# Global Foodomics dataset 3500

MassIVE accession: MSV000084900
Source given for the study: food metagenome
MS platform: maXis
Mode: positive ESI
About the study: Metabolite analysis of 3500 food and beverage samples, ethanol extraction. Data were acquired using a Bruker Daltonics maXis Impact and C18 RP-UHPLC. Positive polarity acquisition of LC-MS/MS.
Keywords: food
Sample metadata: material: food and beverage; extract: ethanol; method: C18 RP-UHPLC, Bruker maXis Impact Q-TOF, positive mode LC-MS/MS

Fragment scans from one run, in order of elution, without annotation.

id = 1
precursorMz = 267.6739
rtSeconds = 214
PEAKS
1) 120.0811; 100
2) 103.0555; 26
3) 251.1194; 14
4) 182.0813; 13
5) 149.0122; 13
6) 239.1524; 11
7) 233.1068; 11
8) 121.0829; 10
9) 175.1174; 10
10) 197.0709; 9
11) 219.0949; 8
12) 131.0008; 7
13) 206.0802; 7
14) 72.0821; 7
15) 158.0932; 6
16) 181.0772; 6
17) 221.1062; 6
18) 183.0888; 5

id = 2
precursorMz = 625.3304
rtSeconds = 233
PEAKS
1) 622.0295; 100
2) 623.0323; 26
3) 540.0065; 12
4) 477.9899; 5
5) 558.0168; 4

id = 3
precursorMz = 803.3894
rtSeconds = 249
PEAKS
1) 213.1233; 100
2) 354.1806; 25
3) 226.1180; 20
4) 214.1260; 17
5) 796.3627; 16
6) 441.2083; 14
7) 598.2987; 10
8) 685.3315; 9
9) 566.2911; 9
10) 668.3036; 8
11) 116.0703; 7
12) 337.1516; 6
13) 797.3559; 6
14) 453.2132; 6
15) 120.0772; 6
16) 442.2147; 6
17) 599.3068; 5
18) 217.1346; 5

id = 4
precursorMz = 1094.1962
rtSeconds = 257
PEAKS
1) 200.1402; 100
2) 228.1352; 60
3) 1094.1964; 49
4) 527.2599; 30
5) 342.1806; 25
6) 362.1679; 20
7) 233.1297; 17
8) 261.1268; 16
9) 344.1601; 15
10) 510.2332; 13
11) 456.2225; 13
12) 300.1279; 12
13) 86.0971; 12
14) 562.2922; 11
15) 155.1190; 11
16) 229.0945; 10
17) 183.1122; 10
18) 598.2942; 9

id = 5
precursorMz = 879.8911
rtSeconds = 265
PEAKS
1) 879.8926; 100
2) 830.3615; 35
3) 830.8606; 32
4) 110.0716; 23
5) 831.3630; 22
6) 831.8632; 20
7) 320.1599; 18
8) 201.1053; 17
9) 229.1015; 15
10) 816.8637; 13
11) 866.4031; 12
12) 237.1339; 11
13) 816.3614; 11
14) 865.8998; 8
15) 86.0986; 8
16) 153.1009; 7
17) 817.3698; 7
18) 209.1399; 7

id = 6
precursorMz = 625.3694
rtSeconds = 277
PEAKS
1) 622.0294; 100
2) 623.0330; 26
3) 540.0065; 11
4) 558.0157; 4
5) 477.9897; 4

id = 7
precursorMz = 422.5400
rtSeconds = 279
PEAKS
1) 149.0144; 100
2) 131.0010; 85
3) 167.0235; 67
4) 228.1357; 64
5) 256.1308; 57
6) 257.1363; 33

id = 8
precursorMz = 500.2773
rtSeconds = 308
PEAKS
1) 220.1448; 100
2) 95.0611; 47
3) 331.0786; 30
4) 438.2790; 29
5) 192.1509; 25
6) 221.1482; 21
7) 370.2081; 17
8) 178.1351; 17
9) 439.2816; 15
10) 369.2068; 15
11) 112.0859; 12
12) 354.1803; 12
13) 332.1627; 11
14) 342.2121; 9
15) 236.1418; 8
16) 456.2892; 8
17) 410.2894; 8
18) 355.1861; 7

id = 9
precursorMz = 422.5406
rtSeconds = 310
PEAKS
1) 131.0037; 100
2) 149.0126; 64
3) 167.0240; 63
4) 297.4922; 38
5) 317.4967; 37
6) 376.5136; 27
7) 288.4837; 23

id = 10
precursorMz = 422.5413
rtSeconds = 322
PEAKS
1) 149.0115; 100
2) 131.0011; 93
3) 167.0244; 47
4) 297.4886; 39
5) 327.4955; 36
6) 307.4974; 34
7) 376.5123; 29
8) 318.4949; 24

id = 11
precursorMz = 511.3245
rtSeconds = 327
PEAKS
1) 511.3262; 100
2) 331.2602; 16
3) 203.0518; 12
4) 332.2661; 4
5) 341.1268; 4
6) 437.1916; 4
7) 419.1792; 3
8) 323.1180; 3
9) 425.3289; 3
10) 455.1950; 2

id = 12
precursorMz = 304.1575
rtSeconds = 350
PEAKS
1) 117.0704; 100
2) 173.0597; 37
3) 115.0536; 16
4) 118.0740; 14
5) 145.0650; 13
6) 230.0795; 4
7) 186.0934; 4
8) 129.0702; 3
9) 174.0622; 3

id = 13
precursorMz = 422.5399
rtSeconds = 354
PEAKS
1) 149.0115; 100
2) 131.0027; 81
3) 167.0226; 43
4) 263.0773; 27
5) 415.9696; 22
6) 393.9673; 20
7) 309.0867; 19
8) 331.9596; 18
9) 290.9365; 16
10) 58.9624; 15
11) 205.0044; 15
12) 413.9734; 14

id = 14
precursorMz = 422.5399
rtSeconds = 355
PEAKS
1) 149.0136; 100
2) 131.0027; 91
3) 167.0222; 83
4) 263.0836; 59
5) 98.9755; 37
6) 309.0869; 28
7) 281.0960; 26
8) 393.9689; 25
9) 415.9669; 25
10) 264.0826; 20
11) 413.9725; 17
12) 112.9927; 17
13) 137.0134; 17
14) 345.2088; 17

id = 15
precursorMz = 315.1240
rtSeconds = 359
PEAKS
1) 149.0614; 100
2) 105.0344; 34
3) 149.0122; 15
4) 131.0001; 8
5) 109.1040; 7
6) 150.0627; 7
7) 167.0235; 6
8) 178.1676; 5

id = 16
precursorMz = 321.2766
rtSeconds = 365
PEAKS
1) 209.1520; 100
2) 321.2749; 12
3) 210.1532; 11
4) 127.0726; 5

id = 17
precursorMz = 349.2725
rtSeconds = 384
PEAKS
1) 349.2715; 100
2) 331.1904; 37
3) 262.1209; 25
4) 275.1310; 19
5) 261.1146; 18
6) 261.1479; 13
7) 263.1274; 11
8) 201.1281; 11
9) 295.1653; 9
10) 257.1143; 8
11) 244.1099; 8
12) 313.1794; 8
13) 235.1291; 8
14) 243.1017; 7
15) 219.1389; 7
16) 170.9972; 7
17) 131.0858; 6
18) 229.1250; 6

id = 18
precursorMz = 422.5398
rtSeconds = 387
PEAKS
1) 131.0027; 100
2) 149.0135; 60
3) 167.0217; 54
4) 413.9786; 24
5) 303.0996; 23
6) 393.9742; 20
7) 98.9755; 19

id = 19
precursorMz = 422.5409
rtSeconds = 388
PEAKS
1) 149.0139; 100
2) 131.0007; 85
3) 297.4870; 42
4) 317.4927; 35
5) 167.0223; 28
6) 337.4968; 25
7) 328.4992; 21
8) 306.4968; 21
9) 376.5102; 20
10) 307.4926; 19

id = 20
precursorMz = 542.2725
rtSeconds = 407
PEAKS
1) 405.1597; 100
2) 423.1698; 73
3) 387.1491; 55
4) 359.1681; 39
5) 331.1913; 33
6) 225.0758; 32
7) 350.1622; 30
8) 195.0892; 28
9) 359.6740; 27
10) 406.1636; 25
11) 368.1733; 24
12) 327.1156; 23
13) 424.1717; 23
14) 213.0773; 22
15) 313.1773; 22
16) 324.1423; 21
17) 331.1447; 18
18) 441.1772; 18

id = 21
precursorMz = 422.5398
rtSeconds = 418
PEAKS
1) 149.0125; 100
2) 131.0018; 71
3) 167.0230; 41
4) 112.9918; 32
5) 297.9948; 21
6) 119.0034; 20

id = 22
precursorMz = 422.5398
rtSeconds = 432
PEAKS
1) 149.0125; 100
2) 167.0230; 60
3) 130.9983; 53
4) 242.2866; 31
5) 189.0081; 23
6) 298.9978; 20

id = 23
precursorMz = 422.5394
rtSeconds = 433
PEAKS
1) 149.0119; 100
2) 131.0023; 72
3) 393.9706; 27
4) 167.0276; 25
5) 242.2834; 19

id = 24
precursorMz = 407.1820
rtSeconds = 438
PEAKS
1) 269.0413; 100
2) 407.1794; 82
3) 241.0463; 16
4) 270.0382; 12
5) 242.0517; 5

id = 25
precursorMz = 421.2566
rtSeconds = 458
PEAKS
1) 149.0126; 100
2) 419.2782; 97
3) 131.0005; 65
4) 112.9916; 35

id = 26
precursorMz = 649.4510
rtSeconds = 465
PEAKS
1) 649.4519; 100
2) 337.1050; 19
3) 338.1085; 3

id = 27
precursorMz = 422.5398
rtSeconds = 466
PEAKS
1) 167.0221; 100
2) 149.0102; 98
3) 131.0041; 82
4) 239.1492; 69
5) 133.0874; 54
6) 260.0677; 34

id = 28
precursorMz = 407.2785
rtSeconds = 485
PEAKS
1) 407.2769; 100
2) 347.2587; 23
3) 164.9886; 5
4) 269.0456; 4

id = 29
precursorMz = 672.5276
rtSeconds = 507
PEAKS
1) 133.0866; 100
2) 459.2777; 70
3) 89.0608; 50
4) 177.1132; 25
5) 672.5235; 20
6) 178.1150; 14
7) 371.2260; 12
8) 221.1367; 11

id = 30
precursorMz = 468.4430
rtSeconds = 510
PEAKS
1) 368.3546; 100
2) 311.2959; 56
3) 468.4427; 54
4) 466.5348; 44
5) 369.3563; 31
6) 328.3260; 14
7) 312.2997; 13
8) 102.0932; 7
9) 370.3621; 5
10) 329.3281; 4
11) 332.1035; 4
12) 394.3682; 4

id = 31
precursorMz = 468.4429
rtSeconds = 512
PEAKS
1) 368.3527; 100
2) 468.4460; 68
3) 311.2951; 62
4) 466.5353; 42
5) 369.3607; 34
6) 328.3208; 17
7) 312.2981; 14
8) 102.0920; 8
9) 370.3634; 6

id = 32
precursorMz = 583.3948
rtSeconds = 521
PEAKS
1) 583.3939; 100
2) 389.2273; 4

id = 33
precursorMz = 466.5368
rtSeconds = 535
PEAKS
1) 466.5360; 100
2) 368.3465; 5

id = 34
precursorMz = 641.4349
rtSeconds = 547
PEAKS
1) 641.4379; 100
2) 389.2555; 4
3) 563.3741; 3

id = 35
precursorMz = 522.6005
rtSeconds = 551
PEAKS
1) 522.5980; 100
2) 270.3119; 2

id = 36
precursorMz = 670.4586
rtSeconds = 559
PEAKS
1) 670.4570; 100
2) 145.0486; 9
3) 389.2536; 6
4) 622.0271; 4
5) 667.4072; 4

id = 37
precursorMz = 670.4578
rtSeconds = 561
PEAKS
1) 670.4545; 100
2) 505.3408; 8
3) 622.0332; 7
4) 117.0940; 5
5) 203.0547; 5
6) 145.0487; 5

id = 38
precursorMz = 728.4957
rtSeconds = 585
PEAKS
1) 728.4989; 100
2) 337.1053; 32

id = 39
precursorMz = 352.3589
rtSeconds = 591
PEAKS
1) 352.3581; 100
2) 100.0768; 25
3) 100.0593; 5
4) 310.3465; 5
5) 110.0960; 4

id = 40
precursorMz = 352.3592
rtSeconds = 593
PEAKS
1) 352.3602; 100
2) 100.0765; 16
3) 83.0753; 8
4) 310.3527; 5
5) 222.2252; 4

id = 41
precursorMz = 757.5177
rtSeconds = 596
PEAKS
1) 757.5206; 100
2) 621.4164; 5
3) 755.4495; 5
4) 175.1323; 5
5) 186.1223; 4

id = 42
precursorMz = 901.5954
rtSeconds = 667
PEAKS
1) 901.5972; 100
2) 649.4205; 5
3) 475.2883; 5
4) 533.3271; 4
5) 899.1270; 4
6) 707.4619; 4
7) 87.0461; 4
8) 337.1053; 4
9) 157.1229; 4
10) 765.4940; 3
11) 231.0830; 3
12) 591.3686; 3
13) 899.6243; 3
14) 650.4170; 3
15) 190.9008; 3
16) 417.2518; 3
17) 823.5290; 2
18) 824.5626; 2

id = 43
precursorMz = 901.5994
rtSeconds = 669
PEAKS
1) 901.5999; 100
2) 533.3396; 7
3) 823.5458; 6
4) 765.5031; 5
5) 190.9021; 5
6) 337.1058; 4
7) 475.2861; 4
8) 99.0827; 4
9) 899.1238; 4
10) 417.2379; 3
11) 87.0414; 3
12) 649.4209; 3
13) 899.6135; 3
14) 534.3437; 3
15) 707.4478; 3
16) 476.2931; 3

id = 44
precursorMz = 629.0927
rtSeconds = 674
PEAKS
1) 629.0953; 100
2) 190.9018; 14
3) 231.0819; 9
4) 203.0528; 7
5) 337.1040; 6
6) 389.2579; 5

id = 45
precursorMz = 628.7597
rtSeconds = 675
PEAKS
1) 628.7591; 100
2) 190.9042; 8
3) 80.9473; 6
4) 438.2826; 6
5) 409.2652; 6
6) 447.2784; 6

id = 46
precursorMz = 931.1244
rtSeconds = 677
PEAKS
1) 931.1207; 100
2) 707.4435; 5
3) 533.3281; 5
4) 591.3724; 4
5) 417.2467; 4
6) 928.6370; 4
7) 475.2880; 4
8) 929.1472; 4
9) 928.1395; 4
10) 765.4928; 4
11) 190.9018; 3
12) 649.4236; 3

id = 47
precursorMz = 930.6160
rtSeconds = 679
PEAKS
1) 930.6199; 100
2) 928.1348; 7
3) 87.0442; 6
4) 928.6606; 6
5) 649.4163; 5
6) 766.5004; 5
7) 200.1210; 5
8) 591.3690; 5
9) 707.4448; 5
10) 417.2473; 5
11) 533.3270; 4
12) 881.5848; 4
13) 765.4988; 4
14) 534.3409; 3
15) 157.1226; 3
16) 190.9034; 3
17) 928.6100; 3
18) 823.5261; 3

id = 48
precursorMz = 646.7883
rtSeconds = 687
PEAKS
1) 337.1036; 100
2) 505.3342; 40
3) 447.2887; 39
4) 203.0533; 35
5) 409.2697; 33
6) 525.3585; 29
7) 632.0886; 29

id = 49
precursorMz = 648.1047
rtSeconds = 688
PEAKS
1) 648.1073; 100
2) 337.1053; 25
3) 338.1082; 5
4) 447.2865; 4
5) 621.4274; 4
6) 438.2903; 4
7) 389.2504; 4
8) 632.0856; 4
9) 505.3353; 3

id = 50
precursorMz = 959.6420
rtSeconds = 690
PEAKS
1) 959.6406; 100
2) 475.2917; 9
3) 707.4513; 7
4) 957.6658; 7
5) 157.1243; 5
6) 649.4152; 5
7) 99.0817; 5
8) 957.1554; 4
9) 823.5456; 4
10) 533.3311; 4
11) 591.3646; 3
12) 958.0137; 3
13) 87.0441; 3
14) 417.2520; 3
15) 175.1315; 3
16) 765.4945; 3

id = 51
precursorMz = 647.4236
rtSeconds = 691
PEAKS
1) 647.4247; 100
2) 337.1048; 50
3) 632.0891; 10
4) 417.2429; 8
5) 409.2765; 8
6) 132.9885; 8
7) 380.2467; 8
8) 506.3438; 8
9) 203.0473; 8

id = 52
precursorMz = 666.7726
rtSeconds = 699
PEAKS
1) 666.7737; 100
2) 158.9630; 10
3) 475.2832; 9
4) 652.1052; 8
5) 651.4355; 8
6) 651.7637; 7
7) 663.4244; 6

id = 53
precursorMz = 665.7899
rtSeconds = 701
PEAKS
1) 158.9623; 100
2) 651.7746; 65
3) 417.2533; 54
4) 652.4423; 54
5) 652.1091; 51
6) 136.0608; 48
7) 475.2897; 44
8) 117.0941; 40
9) 190.9054; 38
10) 311.2929; 36
11) 447.2946; 35
12) 510.3261; 35
13) 591.3777; 35
14) 135.0061; 34
15) 409.2664; 34
16) 533.3368; 33
17) 568.8710; 31

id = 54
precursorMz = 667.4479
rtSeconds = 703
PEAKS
1) 667.4504; 100
2) 651.4368; 5
3) 651.7627; 5
4) 481.3099; 4
5) 563.3740; 4
6) 568.8718; 4
7) 525.3535; 4
8) 505.3428; 4
9) 649.4197; 4
10) 417.2548; 4
11) 158.9607; 4
12) 652.1024; 4
13) 132.9878; 4
14) 311.2994; 3
15) 475.2905; 3
16) 496.8300; 3
17) 621.4224; 3
18) 380.2488; 3

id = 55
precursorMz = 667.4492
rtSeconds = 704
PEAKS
1) 667.4512; 100
2) 447.2949; 6
3) 651.7720; 4
4) 621.4143; 4
5) 563.3732; 4
6) 651.4406; 3
7) 409.2655; 3
8) 117.0934; 3
9) 533.3392; 3
10) 365.2195; 2
11) 467.3049; 2
12) 649.4093; 2
13) 623.0124; 2

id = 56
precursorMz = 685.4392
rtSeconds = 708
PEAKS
1) 685.4377; 100
2) 683.4349; 1

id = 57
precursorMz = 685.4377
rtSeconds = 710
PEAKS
1) 685.4373; 100

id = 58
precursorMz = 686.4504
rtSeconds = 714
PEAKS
1) 686.4500; 100
2) 452.2835; 4
3) 510.3344; 4
4) 452.7938; 4
5) 591.3730; 4
6) 670.7870; 4
7) 684.4497; 4
8) 649.4129; 3
9) 87.0442; 3
10) 683.4363; 3
11) 365.2244; 3
12) 226.9537; 3
13) 475.2888; 3
14) 476.2949; 2
15) 510.8268; 2

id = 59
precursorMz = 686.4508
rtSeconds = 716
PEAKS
1) 686.4515; 100
2) 671.1179; 5
3) 683.4516; 4
4) 475.2886; 4
5) 417.2441; 4
6) 533.3281; 4
7) 438.2900; 3
8) 423.7632; 3
9) 481.3038; 3
10) 649.4070; 3
11) 670.7957; 3
12) 684.7124; 2
13) 134.9981; 2
14) 591.3766; 2
15) 190.9001; 2

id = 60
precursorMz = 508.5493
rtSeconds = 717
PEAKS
1) 508.5466; 100
2) 256.2637; 6
3) 135.0027; 5
4) 203.0552; 5
5) 284.2929; 3
6) 132.9876; 2

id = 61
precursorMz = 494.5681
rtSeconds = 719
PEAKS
1) 494.5686; 100
2) 158.9640; 13
3) 90.9749; 4

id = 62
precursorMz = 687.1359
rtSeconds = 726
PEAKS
1) 687.1370; 100
2) 685.4387; 56
3) 438.2906; 6
4) 389.2512; 6
5) 683.9656; 6
6) 203.0593; 5

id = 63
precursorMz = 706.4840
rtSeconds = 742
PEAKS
1) 706.4874; 100
2) 365.1375; 8
3) 226.9546; 5

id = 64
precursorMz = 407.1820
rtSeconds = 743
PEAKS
1) 269.0426; 100
2) 407.1867; 92
3) 135.0027; 84
4) 337.1046; 70
5) 132.9907; 39
6) 405.1739; 38

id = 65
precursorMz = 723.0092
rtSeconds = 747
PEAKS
1) 496.3324; 100
2) 525.3546; 85
3) 679.4630; 78
4) 533.3228; 71
5) 452.7831; 64
6) 685.4292; 61
7) 709.4772; 57
8) 389.2512; 56
9) 583.8929; 55
10) 554.3825; 54
11) 207.0258; 53
12) 452.2820; 53
13) 423.2689; 53
14) 699.9843; 53
15) 670.4487; 49
16) 409.7696; 46
17) 612.4038; 44
18) 568.3701; 43

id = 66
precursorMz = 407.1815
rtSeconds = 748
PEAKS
1) 407.1780; 100
2) 269.0387; 63
3) 405.1752; 33

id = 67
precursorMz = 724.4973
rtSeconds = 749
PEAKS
1) 724.4988; 100
2) 539.3423; 11
3) 685.4434; 11
4) 699.9908; 11
5) 452.2878; 10
6) 186.1240; 9
7) 475.2902; 9
8) 709.8095; 8
9) 435.2925; 8
10) 583.3972; 8
11) 438.2942; 8
12) 389.2545; 8
13) 409.2696; 7
14) 554.3928; 7
15) 612.9248; 7
16) 710.1510; 7
17) 207.0280; 7
18) 598.3898; 7

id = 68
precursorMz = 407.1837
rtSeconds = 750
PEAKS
1) 407.1808; 100
2) 269.0413; 70
3) 135.0042; 43
4) 132.9890; 41
5) 405.1689; 31
6) 203.0515; 26
7) 405.2557; 24

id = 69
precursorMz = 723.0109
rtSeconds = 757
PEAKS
1) 525.3462; 100
2) 685.4225; 79
3) 135.0032; 76
4) 389.2551; 69
5) 554.3542; 69
6) 473.9816; 68
7) 699.9753; 67
8) 447.2987; 65
9) 467.3104; 63
10) 380.2500; 58
11) 641.9412; 54
12) 438.2880; 52
13) 454.9637; 52
14) 686.4381; 52
15) 720.8234; 46
16) 496.3410; 44

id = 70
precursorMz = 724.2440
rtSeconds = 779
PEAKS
1) 724.2474; 100
2) 685.4376; 13
3) 438.2863; 9
4) 135.0031; 8
5) 467.3024; 8
6) 554.3914; 7
7) 612.4058; 7
8) 525.3520; 7
9) 467.8100; 6
10) 175.1338; 6
11) 409.2669; 6
12) 380.2484; 6
13) 415.9438; 6

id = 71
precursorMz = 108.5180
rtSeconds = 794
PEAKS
1) 57.9379; 100
2) 99.9501; 99
3) 88.0042; 78
4) 97.0106; 69
5) 106.0157; 69
6) 101.9489; 51
7) 102.9548; 40
8) 90.9477; 37
9) 87.0046; 30

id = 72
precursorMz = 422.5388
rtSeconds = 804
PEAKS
1) 149.0118; 100
2) 131.0014; 89
3) 167.0244; 28
4) 112.9931; 19
5) 331.9529; 13
6) 252.9132; 10
7) 291.9492; 10

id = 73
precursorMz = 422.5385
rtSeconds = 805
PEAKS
1) 149.0111; 100
2) 131.0013; 96
3) 167.0225; 39
4) 309.8973; 16
5) 252.9140; 13
6) 351.9650; 13
7) 393.9661; 12

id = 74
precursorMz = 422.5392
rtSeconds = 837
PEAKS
1) 167.0230; 100
2) 131.0017; 96
3) 149.0132; 71
4) 125.9932; 30
